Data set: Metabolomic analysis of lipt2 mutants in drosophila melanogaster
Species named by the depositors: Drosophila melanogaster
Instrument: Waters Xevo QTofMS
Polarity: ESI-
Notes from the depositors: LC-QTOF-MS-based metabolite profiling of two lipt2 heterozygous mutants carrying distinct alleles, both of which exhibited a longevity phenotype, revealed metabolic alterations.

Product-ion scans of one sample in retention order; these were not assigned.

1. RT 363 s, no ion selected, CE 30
mz_values = np.array([59.015, 217.001, 202.984, 112.984, 111.004, 142.970, 145.008, 175.063, 218.073, 722.897, 59.735, 103.036, 106.053, 119.039, 125.019, 152.957, 155.954, 158.882])
intensity_values = np.array([100, 43, 38, 28, 25, 19, 19, 19, 19, 19, 12, 12, 12, 12, 12, 12, 12, 12])

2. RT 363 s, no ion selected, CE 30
mz_values = np.array([59.014, 156.979, 217.007, 155.942, 174.987, 85.028, 87.007, 102.958, 142.961, 144.996, 172.830, 184.983, 723.938, 78.970, 110.043, 111.006, 112.982, 127.001])
intensity_values = np.array([100, 60, 45, 25, 20, 15, 15, 15, 15, 15, 15, 15, 15, 10, 10, 10, 10, 10])

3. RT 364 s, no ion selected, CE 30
mz_values = np.array([59.012, 217.005, 156.993, 111.010, 144.997, 155.953, 78.964, 89.029, 142.977, 175.000, 203.000, 85.060, 96.972, 102.952, 112.986, 114.941, 126.998, 133.027])
intensity_values = np.array([100, 53, 47, 33, 27, 27, 20, 20, 20, 20, 20, 13, 13, 13, 13, 13, 13, 13])

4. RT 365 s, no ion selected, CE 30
mz_values = np.array([59.014, 217.002, 173.014, 202.989, 112.985, 78.961, 87.010, 111.013, 506.936, 156.965, 179.048, 92.929, 118.924, 142.956, 158.997, 170.842, 184.957, 188.971])
intensity_values = np.array([100, 41, 35, 29, 26, 24, 24, 24, 24, 18, 18, 12, 12, 12, 12, 12, 12, 12])

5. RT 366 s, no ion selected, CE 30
mz_values = np.array([59.011, 112.983, 217.013, 102.955, 202.982, 506.929, 78.961, 111.003, 126.995, 155.955, 175.014, 59.032, 87.004, 114.979, 119.028, 128.004, 136.430, 141.010])
intensity_values = np.array([100, 50, 50, 40, 40, 40, 30, 30, 30, 30, 30, 20, 20, 20, 20, 20, 20, 20])

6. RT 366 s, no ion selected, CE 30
mz_values = np.array([59.016, 202.989, 112.982, 173.006, 216.996, 102.957, 172.815, 174.993, 506.903, 87.001, 96.966, 116.969, 142.963, 155.057, 155.935, 156.989, 159.002, 215.039])
intensity_values = np.array([100, 70, 50, 40, 40, 30, 30, 30, 30, 20, 20, 20, 20, 20, 20, 20, 20, 20])

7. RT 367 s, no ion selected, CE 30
mz_values = np.array([59.014, 112.987, 156.981, 141.009, 96.966, 160.976, 217.010, 145.006, 74.024, 96.019, 97.069, 111.016, 128.018, 130.990, 174.990, 202.590, 202.982, 219.816])
intensity_values = np.array([100, 35, 30, 25, 15, 15, 15, 10, 10, 10, 10, 10, 10, 10, 10, 10, 10, 10])

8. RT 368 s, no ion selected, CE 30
mz_values = np.array([59.012, 216.997, 202.994, 506.905, 143.967, 155.946, 156.980, 174.983, 216.086, 80.934, 86.063, 96.966, 102.955, 112.982, 126.998, 150.710, 154.076, 162.971])
intensity_values = np.array([100, 41, 35, 24, 18, 18, 18, 18, 18, 12, 12, 12, 12, 12, 12, 12, 12, 12])

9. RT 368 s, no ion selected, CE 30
mz_values = np.array([59.013, 156.982, 217.005, 202.986, 112.983, 111.005, 78.959, 119.033, 126.992, 142.972, 506.904, 60.022, 85.031, 89.020, 92.929, 100.040, 120.478, 136.837])
intensity_values = np.array([100, 41, 27, 27, 18, 15, 14, 14, 14, 14, 14, 9, 9, 9, 9, 9, 9, 9])

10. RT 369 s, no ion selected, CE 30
mz_values = np.array([59.014, 156.985, 174.988, 188.973, 158.990, 92.926, 170.832, 173.016, 174.824, 202.986, 241.011, 72.343, 89.601, 93.012, 97.069, 103.032, 111.026, 111.991])
intensity_values = np.array([100, 28, 28, 28, 22, 17, 17, 17, 17, 17, 12, 11, 11, 11, 11, 11, 11, 11])

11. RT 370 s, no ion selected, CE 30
mz_values = np.array([59.014, 156.978, 217.008, 112.987, 202.992, 78.955, 102.963, 158.993, 170.827, 323.007, 506.935, 92.935, 96.969, 111.010, 115.054, 116.972, 128.326, 174.972])
intensity_values = np.array([100, 35, 35, 27, 25, 20, 20, 15, 15, 15, 15, 10, 10, 10, 10, 10, 10, 10])

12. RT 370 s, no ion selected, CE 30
mz_values = np.array([59.014, 141.022, 217.005, 170.837, 156.979, 87.002, 96.956, 102.952, 174.996, 180.860, 884.729, 93.066, 111.006, 119.035, 125.044, 128.036, 130.103, 155.950])
intensity_values = np.array([100, 32, 31, 27, 21, 16, 16, 16, 16, 16, 16, 11, 11, 11, 11, 11, 11, 11])

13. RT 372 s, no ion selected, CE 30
mz_values = np.array([59.015, 217.007, 506.915, 173.004, 85.032, 96.965, 111.010, 174.965, 202.986, 62.353, 78.956, 89.724, 92.936, 94.929, 102.949, 112.989, 122.990, 126.994])
intensity_values = np.array([100, 56, 28, 25, 17, 17, 17, 17, 17, 11, 11, 11, 11, 11, 11, 11, 11, 11])

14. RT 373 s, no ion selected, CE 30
mz_values = np.array([59.015, 173.014, 102.956, 156.985, 78.955, 141.007, 217.003, 85.027, 87.013, 92.926, 94.917, 111.010, 114.966, 116.972, 126.998, 132.635, 142.967, 150.956])
intensity_values = np.array([100, 75, 62, 62, 50, 50, 50, 38, 25, 25, 25, 25, 25, 25, 25, 25, 25, 25])

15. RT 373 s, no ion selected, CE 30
mz_values = np.array([59.016, 158.996, 173.008, 217.011, 112.989, 202.983, 87.009, 174.986, 59.278, 60.013, 61.073, 78.945, 82.036, 85.022, 96.963, 105.528, 126.067, 144.972])
intensity_values = np.array([100, 23, 23, 22, 18, 18, 14, 14, 9, 9, 9, 9, 9, 9, 9, 9, 9, 9])

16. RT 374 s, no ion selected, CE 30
mz_values = np.array([59.014, 216.997, 156.984, 112.987, 174.979, 85.032, 87.011, 94.926, 102.946, 121.997, 127.012, 145.014, 158.719, 158.990, 159.026, 172.824, 173.012, 331.183])
intensity_values = np.array([100, 41, 27, 23, 23, 14, 14, 9, 9, 9, 9, 9, 9, 9, 9, 9, 9, 9])

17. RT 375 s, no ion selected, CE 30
mz_values = np.array([59.016, 112.984, 173.014, 87.012, 141.022, 175.006, 78.959, 146.965, 156.978, 170.824, 189.008, 202.985, 217.015, 85.037, 94.929, 96.019, 102.959, 142.964])
intensity_values = np.array([100, 84, 60, 50, 40, 40, 30, 30, 30, 30, 30, 30, 30, 20, 20, 20, 20, 20])

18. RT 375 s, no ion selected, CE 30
mz_values = np.array([59.013, 156.984, 620.016, 158.994, 202.990, 217.010, 85.024, 102.953, 112.983, 127.006, 188.979, 199.941, 505.945, 78.967, 87.042, 96.963, 112.014, 142.967])
intensity_values = np.array([100, 46, 38, 31, 31, 31, 23, 23, 23, 23, 23, 23, 23, 15, 15, 15, 15, 15])

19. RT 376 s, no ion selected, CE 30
mz_values = np.array([59.016, 620.038, 102.960, 111.013, 118.973, 127.000, 173.006, 217.015, 641.986, 62.296, 78.953, 85.034, 125.062, 130.969, 141.018, 145.018, 156.986, 166.037])
intensity_values = np.array([100, 54, 46, 23, 23, 23, 23, 23, 23, 15, 15, 15, 15, 15, 15, 15, 15, 15])

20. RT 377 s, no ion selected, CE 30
mz_values = np.array([59.012, 620.027, 156.984, 642.000, 155.951, 119.027, 158.998, 174.969, 272.958, 506.907, 621.012, 92.923, 95.056, 102.956, 111.006, 114.993, 120.924, 122.937])
intensity_values = np.array([100, 100, 35, 35, 24, 18, 18, 18, 18, 18, 18, 12, 12, 12, 12, 12, 12, 12])

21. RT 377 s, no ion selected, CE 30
mz_values = np.array([59.015, 620.010, 173.009, 216.995, 156.971, 78.956, 102.956, 657.945, 127.003, 134.046, 175.003, 484.976, 505.924, 621.056, 60.587, 74.025, 89.395, 92.936])
intensity_values = np.array([100, 58, 31, 26, 23, 21, 21, 21, 16, 16, 16, 16, 16, 16, 10, 10, 10, 10])

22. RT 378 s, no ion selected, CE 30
mz_values = np.array([59.011, 620.022, 217.008, 141.018, 145.000, 158.914, 173.024, 174.991, 111.010, 156.978, 621.036, 73.025, 94.936, 103.697, 112.993, 134.041, 155.955, 157.988])
intensity_values = np.array([100, 69, 56, 50, 31, 25, 25, 25, 19, 19, 19, 12, 12, 12, 12, 12, 12, 12])

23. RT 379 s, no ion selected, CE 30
mz_values = np.array([134.049, 59.011, 620.022, 216.997, 156.977, 141.013, 174.993, 173.013, 506.943, 158.998, 170.828, 188.992, 78.956, 87.001, 127.009, 142.956, 145.002, 155.955])
intensity_values = np.array([100, 94, 90, 53, 43, 36, 33, 29, 29, 21, 21, 21, 14, 14, 14, 14, 14, 14])

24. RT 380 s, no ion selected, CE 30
mz_values = np.array([59.015, 134.048, 112.986, 158.994, 156.981, 173.020, 202.984, 217.008, 620.046, 78.962, 174.990, 408.006, 588.066, 62.614, 87.007, 92.923, 93.965, 128.047])
intensity_values = np.array([100, 64, 54, 54, 45, 44, 36, 36, 36, 27, 27, 27, 27, 18, 18, 18, 18, 18])

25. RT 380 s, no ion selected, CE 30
mz_values = np.array([59.011, 173.014, 217.005, 202.983, 156.986, 92.932, 621.030, 102.959, 134.052, 174.992, 568.104, 619.994, 67.026, 69.002, 112.993, 118.924, 118.963, 127.002])
intensity_values = np.array([100, 82, 64, 45, 40, 36, 36, 27, 27, 27, 27, 27, 18, 18, 18, 18, 18, 18])

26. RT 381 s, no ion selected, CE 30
mz_values = np.array([59.019, 156.978, 216.998, 111.007, 145.016, 168.843, 173.010, 506.918, 536.893, 620.036, 87.010, 112.983, 119.046, 127.002, 134.045, 142.018, 142.975, 146.964])
intensity_values = np.array([100, 50, 42, 25, 25, 25, 25, 25, 25, 25, 17, 17, 17, 17, 17, 17, 17, 17])

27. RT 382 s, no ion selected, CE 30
mz_values = np.array([59.012, 112.986, 156.988, 170.844, 174.994, 217.008, 134.043, 144.999, 173.020, 188.982, 202.989, 535.876, 506.907, 72.943, 86.063, 100.034, 104.927, 119.036])
intensity_values = np.array([100, 29, 24, 24, 19, 19, 14, 14, 14, 14, 14, 14, 11, 10, 10, 10, 10, 10])

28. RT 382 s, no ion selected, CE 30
mz_values = np.array([59.012, 173.011, 217.013, 174.990, 112.994, 156.983, 158.927, 92.925, 126.998, 160.047, 170.827, 188.971, 394.852, 506.933, 509.941, 78.970, 102.956, 111.006])
intensity_values = np.array([100, 32, 32, 29, 26, 23, 18, 14, 14, 14, 14, 14, 14, 14, 14, 9, 9, 9])

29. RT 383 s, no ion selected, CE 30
mz_values = np.array([59.012, 216.998, 112.989, 156.977, 506.900, 102.959, 173.020, 174.996, 60.020, 76.054, 78.953, 87.004, 90.833, 104.953, 108.044, 114.949, 122.930, 158.990])
intensity_values = np.array([100, 28, 22, 22, 22, 17, 17, 17, 11, 11, 11, 11, 11, 11, 11, 11, 11, 11])

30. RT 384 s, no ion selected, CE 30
mz_values = np.array([59.012, 156.978, 173.005, 217.000, 85.027, 111.012, 112.983, 130.966, 175.001, 506.888, 507.948, 60.737, 68.991, 78.965, 102.956, 105.037, 127.002, 141.022])
intensity_values = np.array([100, 50, 25, 25, 15, 15, 15, 15, 15, 15, 15, 10, 10, 10, 10, 10, 10, 10])
